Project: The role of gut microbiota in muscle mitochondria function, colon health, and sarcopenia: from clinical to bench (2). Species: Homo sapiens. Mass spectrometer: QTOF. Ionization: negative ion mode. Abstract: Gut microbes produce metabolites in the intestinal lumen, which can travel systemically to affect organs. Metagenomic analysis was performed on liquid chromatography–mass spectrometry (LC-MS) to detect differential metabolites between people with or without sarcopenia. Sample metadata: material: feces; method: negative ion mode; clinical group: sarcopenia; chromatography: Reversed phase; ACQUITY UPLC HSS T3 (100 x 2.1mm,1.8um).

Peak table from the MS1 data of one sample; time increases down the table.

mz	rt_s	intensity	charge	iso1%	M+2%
417.263	473	1.3e3	-	-	-
474.246	473	4.7e2	-	-	-
259.815	473	3.8e2	-	-	-
770.859	473	3.2e2	-	-	-
257.819	474	1.0e3	-	-	-
521.346	474	3.4e2	-	-	-
537.330	474	2.8e2	-	-	-
222.952	474	1.1e3	-	-	-
484.302	474	4.2e2	-	-	-
277.769	474	2.5e2	-	-	-
504.333	475	3.9e2	-	-	-
367.157	475	3.4e2	-	-	-
397.167	475	3.3e2	-	-	-
469.309	475	2.4e2	-	-	-
515.303	476	1.0e3	1	31	-
192.958	476	6.3e2	-	-	-
545.345	476	6.1e2	-	-	-
551.302	476	2.9e2	-	-	-
548.320	476	1.1e3	1	38	-
521.301	476	4.9e2	-	-	-
491.300	476	3.0e2	-	-	-
241.793	477	8.6e2	-	-	-
408.250	477	5.3e2	-	-	-
502.323	477	5.1e2	-	-	-
473.218	477	2.9e2	-	-	-
485.324	477	4.1e2	-	-	-
197.963	477	3.4e2	-	-	-
227.165	478	1.3e3	-	-	-
768.861	478	3.8e2	-	-	-
539.302	478	2.8e2	-	-	-
548.365	478	2.8e2	-	-	-
391.177	478	3.7e2	-	-	-
521.347	479	3.2e2	-	-	-
538.186	480	7.9e2	-	-	-
523.238	480	7.3e2	-	-	-
241.216	480	5.8e2	-	-	-
499.307	480	1.1e3	1	39	-
427.260	480	7.0e2	-	-	-
564.400	480	5.8e2	-	-	-
450.261	481	9.8e2	-	-	-
562.299	481	4.6e2	-	-	-
102.924	482	3.1e2	-	-	-
493.313	483	3.9e2	-	-	-
514.337	483	3.3e2	-	-	-
650.865	483	3.0e2	-	-	-
493.351	483	6.1e2	-	-	-
249.149	484	6.9e2	-	-	-
311.222	484	5.9e2	-	-	-
459.306	484	4.3e2	-	-	-
457.307	484	1.1e3	-	-	-
299.141	484	4.3e2	-	-	-
513.338	484	4.6e2	-	-	-
198.907	484	4.4e2	-	-	-
555.333	485	6.0e2	1	45	-
60.988	485	2.9e2	-	-	-
479.336	485	2.6e2	-	-	-
195.933	486	5.7e2	-	-	-
145.864	486	3.2e2	-	-	-
471.324	486	2.6e2	-	-	-
537.323	486	4.6e2	-	-	-
183.175	486	4.6e2	-	-	-
325.200	486	4.4e2	-	-	-
427.261	487	5.3e2	-	-	-
173.012	487	3.7e2	-	-	-
197.962	487	3.2e2	-	-	-
241.180	488	7.1e2	-	-	-
523.238	488	1.1e3	-	-	-
241.216	488	8.8e2	-	-	-
351.229	488	5.2e2	-	-	-
102.924	488	4.0e2	-	-	-
770.861	488	3.3e2	-	-	-
538.186	489	1.2e3	1	33	-
877.528	489	6.3e2	-	-	-
496.219	489	3.9e2	-	-	-
983.990	489	3.7e2	-	-	-
536.229	489	3.0e2	-	-	-
565.281	490	4.5e2	-	-	-
145.865	490	2.6e2	-	-	-
197.906	490	9.8e2	-	-	-
481.352	490	4.4e2	-	-	-
539.355	490	3.0e2	-	-	-
245.895	491	1.3e3	-	-	-
199.170	491	4.6e2	-	-	-
650.866	491	3.1e2	-	-	-
493.298	491	4.7e2	-	-	-
160.936	491	3.2e2	-	-	-
201.025	492	6.0e2	-	-	-
453.230	492	4.3e2	-	-	-
143.991	492	3.6e2	-	-	-
211.946	492	5.5e2	-	-	-
101.002	492	4.1e2	-	-	-
141.017	493	8.2e2	-	-	-
199.902	493	4.0e2	-	-	-
514.338	493	3.6e2	-	-	-
420.165	494	1.0e3	-	-	-
210.949	494	6.3e2	-	-	-
496.290	494	3.3e2	-	-	-
270.973	494	3.0e2	-	-	-
471.163	494	5.5e2	-	-	-
418.149	494	4.6e2	-	-	-
551.302	495	1.0e3	1	37	-
473.287	495	7.2e2	-	-	-
531.201	495	4.8e2	-	-	-
279.233	495	4.3e2	-	-	-
323.222	495	3.7e2	-	-	-
449.243	496	1.4e3	-	-	-
556.120	496	4.7e2	-	-	-
451.241	496	4.6e2	-	-	-
884.516	496	3.7e2	-	-	-
552.124	496	1.1e3	1	30	88
555.221	496	3.6e2	-	-	-
539.355	496	3.0e2	-	-	-
516.148	497	6.3e2	-	-	-
518.145	497	4.8e2	-	-	-
145.864	497	4.2e2	-	-	-
451.304	497	3.4e2	-	-	-
525.377	497	2.8e2	-	-	-
549.318	497	2.8e2	-	-	-
493.293	497	7.5e2	-	-	-
821.531	497	5.3e2	-	-	-
539.244	497	4.0e2	-	-	-
575.190	497	3.8e2	-	-	-
553.317	497	2.5e2	-	-	-
573.194	498	8.8e2	-	-	-
505.276	498	3.5e2	-	-	-
634.887	498	3.4e2	-	-	-
515.303	498	1.0e3	1	33	-
523.361	498	5.8e2	-	-	-
422.266	498	5.8e2	-	-	-
826.556	498	5.0e2	-	-	-
216.853	498	4.6e2	-	-	-
850.609	499	6.8e2	1	85	-
534.191	499	5.5e2	-	-	-
803.542	499	3.6e2	-	-	-
477.319	499	3.3e2	-	-	-
871.609	500	6.5e2	1	74	-
495.300	500	4.9e2	-	-	-
599.173	500	4.5e2	-	-	-
895.658	501	9.7e2	1	83	48
534.267	501	9.5e2	-	-	-
475.313	501	5.4e2	-	-	-
597.178	501	5.4e2	-	-	-
535.308	501	4.8e2	-	-	-
503.261	501	4.6e2	-	-	-
378.250	501	4.3e2	-	-	-
550.110	501	3.9e2	-	-	-
552.109	501	3.9e2	-	-	-
576.253	501	2.7e2	-	-	-
435.329	501	1.1e3	-	-	-
474.311	501	9.9e2	-	-	-
534.303	501	6.7e2	-	-	-
351.230	501	5.6e2	-	-	-
678.383	501	5.1e2	-	-	-
498.325	501	4.9e2	-	-	-
432.311	501	4.9e2	-	-	-
474.245	501	4.5e2	-	-	-
315.253	502	1.1e3	-	-	-
471.269	502	3.0e2	-	-	-
494.294	502	5.8e2	-	-	-
518.338	502	3.5e2	-	-	-
201.802	503	5.0e2	-	-	-
204.970	503	2.9e2	-	-	-
542.368	504	4.3e2	-	-	-
497.347	504	3.6e2	-	-	-
507.323	504	6.2e2	-	-	-
176.836	504	2.9e2	-	-	-
183.175	506	3.5e2	-	-	-
471.344	506	5.8e2	-	-	-
199.902	506	2.9e2	-	-	-
222.952	507	8.9e2	-	-	-
227.165	507	6.9e2	-	-	-
433.331	508	5.7e2	-	-	-
114.949	508	2.9e2	-	-	-
449.325	509	7.2e2	-	-	-
453.231	509	2.5e2	-	-	-
513.325	509	4.2e2	-	-	-
160.936	510	3.0e2	-	-	-
364.251	510	6.4e2	-	-	-
471.323	510	3.5e2	-	-	-
255.821	511	5.0e2	-	-	-
495.367	511	4.5e2	-	-	-
770.861	511	3.8e2	-	-	-
159.939	511	3.5e2	-	-	-
221.842	513	3.8e2	-	-	-
270.973	513	3.1e2	-	-	-
452.277	514	1.0e3	-	-	-
537.381	514	5.9e2	-	-	-
192.958	514	5.0e2	-	-	-
218.876	514	4.7e2	-	-	-
467.246	514	3.8e2	-	-	-
172.883	514	3.3e2	-	-	-
211.946	514	5.9e2	-	-	-
170.887	514	4.6e2	-	-	-
198.907	514	3.7e2	-	-	-
619.339	514	3.3e2	-	-	-
197.906	515	8.1e2	-	-	-
373.273	515	7.9e2	-	-	-
216.880	515	6.4e2	-	-	-
257.819	515	5.0e2	-	-	-
252.982	515	4.3e2	-	-	-
